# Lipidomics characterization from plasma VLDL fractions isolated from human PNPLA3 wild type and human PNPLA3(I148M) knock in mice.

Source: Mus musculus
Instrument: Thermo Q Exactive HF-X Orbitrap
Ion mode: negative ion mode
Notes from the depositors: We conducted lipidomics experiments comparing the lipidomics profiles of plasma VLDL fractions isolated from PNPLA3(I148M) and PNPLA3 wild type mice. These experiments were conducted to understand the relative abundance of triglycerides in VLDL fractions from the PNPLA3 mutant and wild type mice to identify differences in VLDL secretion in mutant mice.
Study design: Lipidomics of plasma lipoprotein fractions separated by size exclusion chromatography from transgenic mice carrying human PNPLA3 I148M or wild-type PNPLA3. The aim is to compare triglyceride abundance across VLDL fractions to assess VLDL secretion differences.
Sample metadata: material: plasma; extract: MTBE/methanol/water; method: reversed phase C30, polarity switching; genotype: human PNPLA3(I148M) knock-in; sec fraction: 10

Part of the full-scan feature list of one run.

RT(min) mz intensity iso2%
20.11 249.0068 3.4e5 -
20.15 248.9407 3.0e5 -
20.18 249.0457 7.6e5 -
20.18 248.8970 5.2e5 -
20.18 551.5418 2.4e5 -
20.24 249.0021 2.8e5 -
20.30 557.8348 4.4e5 -
20.30 212.9108 2.3e5 -
20.30 352.8543 2.3e5 -
20.38 212.9107 7.5e5 -
20.41 557.8344 3.0e5 -
20.47 249.0428 6.2e5 -
20.49 249.0060 2.9e5 -
20.50 248.9449 2.7e5 -
20.53 248.8996 7.5e5 -
20.53 249.0504 4.0e5 -
20.56 248.9495 2.3e5 -
20.72 249.0022 2.8e5 -
20.72 248.9409 2.6e5 -
20.72 228.9055 2.4e5 -
20.74 248.9051 4.8e5 -
20.75 249.0450 7.9e5 -
20.84 248.9444 2.5e5 -
20.93 248.9412 2.9e5 -
21.00 249.0042 2.6e5 -
21.06 248.9408 2.4e5 -
21.07 212.9108 2.4e5 -
21.12 249.0499 5.1e5 -
21.13 249.0060 2.8e5 -
21.16 538.8613 2.3e5 -
21.17 248.9972 3.8e5 -
21.19 280.9399 2.1e6 -
21.19 520.9111 1.5e6 -
21.19 504.9007 3.7e5 -
21.19 516.9190 2.8e5 -
21.20 248.8997 8.8e5 -
21.23 688.9584 2.8e5 -
21.23 248.9494 2.2e5 -
21.26 248.9057 4.0e5 -
21.53 212.9109 2.3e5 -
21.60 280.9831 5.6e5 -
21.64 557.8343 2.7e5 -
21.66 502.9036 3.3e5 -
21.80 248.9495 2.8e5 -
21.85 229.0442 8.1e6 -
21.88 248.9056 3.8e5 -
21.93 248.9403 3.2e5 -
21.98 249.0033 3.0e5 -
21.99 248.8975 6.1e5 -
22.05 248.9445 3.0e5 -
22.07 249.0071 3.1e5 -
22.12 249.0480 8.2e5 -
22.14 639.5933 7.9e5 -
22.18 249.0021 2.9e5 -
22.21 640.5964 4.7e5 -
22.23 552.8773 2.7e5 -
22.23 653.6088 2.3e5 -
22.30 518.9162 3.2e5 -
22.33 249.0054 3.5e5 -
22.34 248.9013 8.5e5 -
22.39 667.6249 7.4e5 -
22.39 249.0492 7.1e5 -
22.39 248.9404 3.1e5 -
22.40 226.9785 8.6e5 -
22.47 249.0020 2.6e5 -
22.53 248.9496 2.4e5 -
22.58 584.5335 5.3e5 -
22.58 543.0275 2.7e5 -
22.59 248.8977 6.6e5 -
22.59 248.9448 3.0e5 -
22.60 696.6593 3.5e5 -
22.62 597.5460 3.0e5 -
22.63 668.6279 4.0e5 -
22.65 249.0064 3.2e5 -
22.71 426.9684 4.5e6 -
22.71 611.5617 9.5e5 -
22.71 695.6563 6.2e5 -
22.71 625.5772 2.6e5 -
22.72 248.8998 9.4e5 -
22.72 770.9619 2.8e5 -
22.72 209.1544 2.4e5 -
22.74 244.1136 4.1e5 -
22.74 248.9973 3.4e5 -
22.74 621.6205 2.3e5 -
22.75 481.4636 4.5e5 -
22.75 701.5857 3.3e5 -
22.75 495.4793 3.0e5 -
22.75 735.5829 2.8e5 33
22.75 649.6521 2.6e5 -
22.75 651.6312 2.5e5 -
22.75 595.5685 2.4e5 -
22.77 725.6433 5.0e5 -
22.77 439.4163 3.9e5 -
22.77 374.9072 3.5e5 -
22.77 509.4948 3.4e5 -
22.77 523.5103 3.2e5 -
22.77 551.5419 2.6e5 -
22.77 411.3852 2.6e5 -
22.77 565.5577 2.6e5 -
22.77 707.6939 2.6e5 -
22.77 677.6831 2.5e5 -
22.77 709.6466 2.4e5 -
22.77 204.9702 2.4e5 -
22.78 248.9623 2.8e7 1
22.78 357.1035 2.5e7 2
22.78 315.0928 5.7e6 -
22.78 243.1101 4.0e6 -
22.78 384.9360 3.2e6 -
22.78 279.0869 2.9e6 31
22.78 286.0661 2.7e6 -
22.78 745.6121 2.2e6 18
22.78 316.9483 2.0e6 -
22.78 289.1158 2.0e6 -
22.78 343.0876 1.8e6 -
22.78 729.6172 1.7e6 -
22.78 229.0943 1.6e6 -
22.78 265.0714 1.6e6 28
22.78 452.9237 9.8e5 -
22.78 371.1191 7.2e5 -
22.78 263.9855 6.9e5 -
22.78 247.1053 6.4e5 -
22.78 306.9196 6.1e5 -
22.78 331.9732 6.1e5 -
22.78 353.9550 4.7e5 -
22.78 453.4321 4.4e5 -
22.78 442.8949 4.3e5 -
22.78 372.1138 3.9e5 -
22.78 588.8992 3.5e5 -
22.78 287.0989 3.5e5 -
22.78 244.0554 3.5e5 -
22.78 238.9319 3.3e5 -
22.78 237.0760 3.3e5 -
22.78 369.1034 3.3e5 -
22.78 663.6678 3.0e5 -
22.78 1027.8684 3.0e5 -
22.78 679.6628 2.9e5 -
22.78 425.4007 2.8e5 -
22.78 399.9604 2.7e5 -
22.78 333.9387 2.4e5 -
22.78 346.9977 2.4e5 -
22.78 212.9877 2.3e5 -
22.78 483.4430 2.2e5 -
22.79 312.0430 2.1e6 -
22.79 275.1001 1.2e6 -
22.79 306.1061 1.0e6 -
22.79 330.1123 4.3e5 -
22.79 467.4478 4.1e5 -
22.79 343.1242 4.0e5 -
22.79 272.0507 3.0e5 -
22.79 635.6362 2.8e5 -
22.79 317.0825 2.8e5 -
22.79 355.0876 2.8e5 -
22.79 378.9189 2.6e5 -
22.79 623.6000 2.4e5 -
22.79 264.9346 2.3e5 -
22.79 421.9426 2.3e5 -
22.81 383.0803 1.2e6 -
22.81 249.0438 9.4e5 -
22.81 537.5264 2.6e5 -
22.81 511.4742 2.4e5 -
22.81 607.6046 2.3e5 -
22.82 280.9400 2.3e6 -
22.82 249.0018 3.4e5 -
22.84 293.1764 6.1e5 -
22.84 690.9558 2.5e5 -
22.88 248.9018 8.5e5 -
22.95 426.9684 4.6e6 -
23.01 506.8974 2.9e5 -
23.03 751.7187 4.0e5 -
23.03 248.9058 3.6e5 -
23.04 248.8976 6.7e5 -
23.14 248.9496 2.7e5 -
23.17 814.6025 2.3e5 -
23.19 248.9048 5.9e5 -
23.20 485.4206 4.4e5 -
23.22 248.9452 3.2e5 -
23.26 249.0059 3.5e5 -
23.29 724.6906 3.3e5 -
23.30 731.6229 2.4e5 -
23.39 248.9418 2.9e5 -
23.48 249.0420 6.2e5 -
23.49 723.6878 5.2e5 -
23.51 468.9422 2.4e5 -
23.54 248.9852 1.3e6 -
23.54 457.3891 2.8e5 -
23.57 555.4988 1.4e6 -
23.57 249.0458 8.9e5 -
23.57 612.5647 4.9e5 -
23.57 427.9718 4.7e5 -
23.58 212.9790 2.3e5 -
23.61 470.9394 2.2e5 -
23.68 500.4395 5.0e5 -
23.70 248.9017 9.3e5 -
23.70 807.7812 2.8e5 -
23.73 248.9047 5.1e5 -
23.73 249.0053 3.3e5 -
23.78 583.5304 1.2e6 -
23.80 249.0496 6.6e5 -
23.92 249.0060 3.3e5 -
24.03 248.9495 2.8e5 -
